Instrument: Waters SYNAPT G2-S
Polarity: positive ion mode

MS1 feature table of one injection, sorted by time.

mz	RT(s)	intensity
1100.134	869	8.6e3
953.787	869	8.5e3
1100.214	869	8.4e3
1099.907	869	8.2e3
953.183	869	8.1e3
1191.562	869	7.9e3
1099.749	869	7.1e3
1191.647	869	7.0e3
1191.396	869	7.0e3
892.858	869	6.9e3
1099.830	869	6.4e3
1099.674	869	6.1e3
840.398	869	5.6e3
953.921	869	5.4e3
1191.895	869	5.0e3
892.923	869	5.0e3
1191.478	869	4.9e3
894.358	869	4.7e3
1191.815	869	4.4e3
1021.194	869	4.4e3
893.046	869	4.1e3
892.673	869	4.1e3
892.734	869	4.0e3
1100.443	869	3.7e3
840.288	869	3.6e3
893.615	869	3.6e3
98.963	871	5.5e4
139.990	871	2.8e4
100.958	871	2.2e4
893.860	871	1.5e4
141.985	871	1.0e4
953.718	871	9.8e3
841.754	871	4.4e3
1100.369	871	4.0e3
1021.924	871	3.9e3
892.986	871	3.5e3
840.637	871	3.0e3
841.104	871	2.9e3
843.572	871	2.8e3
846.660	871	2.5e3
841.634	873	1.0e4
841.693	873	6.2e3
893.674	873	5.6e3
840.162	873	4.5e3
794.491	873	4.2e3
840.520	873	3.8e3
793.544	873	3.7e3
896.237	873	2.9e3
891.363	873	2.8e3
753.249	873	2.5e3
895.233	873	2.2e3
952.316	873	2.1e3
1025.688	873	2.0e3
896.114	873	1.8e3
893.987	876	1.6e4
894.047	876	1.4e4
841.517	876	1.2e4
841.576	876	1.2e4
841.280	876	1.1e4
794.711	876	1.1e4
893.736	876	1.0e4
794.768	876	9.9e3
752.147	876	8.9e3
794.600	876	8.9e3
840.278	876	7.9e3
1100.290	876	7.0e3
752.834	876	6.5e3
752.990	876	6.2e3
840.455	876	6.0e3
793.821	876	5.4e3
795.045	876	5.2e3
793.711	876	4.8e3
793.654	876	4.3e3
752.776	876	4.3e3
793.599	876	4.2e3
753.096	876	4.2e3
840.340	876	4.1e3
794.992	876	3.5e3
892.611	876	3.4e3
752.095	876	3.3e3
894.432	876	2.7e3
550.008	876	2.5e3
751.883	876	2.3e3
841.455	878	1.5e4
841.399	878	1.4e4
841.340	878	1.4e4
794.657	878	9.5e3
841.223	878	7.1e3
752.885	878	6.7e3
793.764	878	5.9e3
751.988	878	5.0e3
1191.486	878	4.7e3
753.042	878	4.7e3
752.043	878	4.6e3
794.539	878	4.6e3
752.938	878	4.5e3
840.221	878	3.8e3
714.539	878	2.3e3
955.382	878	2.0e3
715.339	884	2.6e3
